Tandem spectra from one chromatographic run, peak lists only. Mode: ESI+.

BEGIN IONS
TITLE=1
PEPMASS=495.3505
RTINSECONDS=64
86.098 6
88.113 14
104.110 5
124.996 9
184.073 100
185.071 25
185.084 10
354.276 5
408.253 40
477.314 18
END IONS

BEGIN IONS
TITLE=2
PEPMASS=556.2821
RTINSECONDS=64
89.061 10
133.084 17
257.139 38
273.143 16
371.225 57
380.145 22
398.157 12
511.217 77
522.288 28
556.283 100
END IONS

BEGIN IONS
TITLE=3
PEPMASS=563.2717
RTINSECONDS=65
59.062 13
88.115 16
285.163 19
285.185 13
396.972 15
458.184 16
458.213 100
476.215 86
END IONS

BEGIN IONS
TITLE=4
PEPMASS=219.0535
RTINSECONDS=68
54.989 10
71.954 5
98.976 100
116.986 4
149.100 5
158.998 22
159.032 28
174.109 7
189.126 15
204.154 3
END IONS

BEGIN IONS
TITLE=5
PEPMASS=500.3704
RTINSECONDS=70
101.111 3
102.128 67
351.185 2
374.968 2
401.253 5
457.242 3
500.371 100
END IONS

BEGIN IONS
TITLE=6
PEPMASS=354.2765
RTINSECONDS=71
58.065 5
59.059 9
88.114 100
109.099 4
123.111 9
273.249 3
276.936 3
294.200 10
319.226 18
337.153 15
END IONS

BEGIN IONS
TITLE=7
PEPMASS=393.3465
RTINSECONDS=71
209.129 2
275.171 2
292.204 3
293.185 4
302.186 4
320.261 6
376.260 100
393.350 29
END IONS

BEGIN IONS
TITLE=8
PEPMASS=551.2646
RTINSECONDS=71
59.063 7
119.085 4
120.055 3
221.081 2
222.087 2
413.318 4
413.337 3
491.219 5
534.261 16
551.272 100
END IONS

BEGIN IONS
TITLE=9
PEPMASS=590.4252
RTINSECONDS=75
89.063 2
133.086 4
247.205 3
291.234 8
335.264 3
447.256 7
531.250 21
573.398 25
573.432 2
590.422 100
END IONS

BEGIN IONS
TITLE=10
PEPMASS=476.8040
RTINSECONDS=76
88.114 4
133.077 9
268.970 13
294.913 11
372.936 30
432.241 8
462.297 100
END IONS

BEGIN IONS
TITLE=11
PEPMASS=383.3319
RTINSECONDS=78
88.114 7
130.930 3
176.107 11
218.951 2
303.278 2
322.998 10
323.080 3
325.229 31
325.297 3
383.333 100
END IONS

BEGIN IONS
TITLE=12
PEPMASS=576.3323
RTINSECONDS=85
88.114 24
133.085 2
455.188 17
479.186 2
479.395 13
496.421 26
516.241 11
518.321 3
559.391 2
576.331 100
END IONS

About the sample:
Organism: Mus musculus
Enos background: +/+
Health: diabetic
Genotype: db/db
Material: sciatic nerve
Project: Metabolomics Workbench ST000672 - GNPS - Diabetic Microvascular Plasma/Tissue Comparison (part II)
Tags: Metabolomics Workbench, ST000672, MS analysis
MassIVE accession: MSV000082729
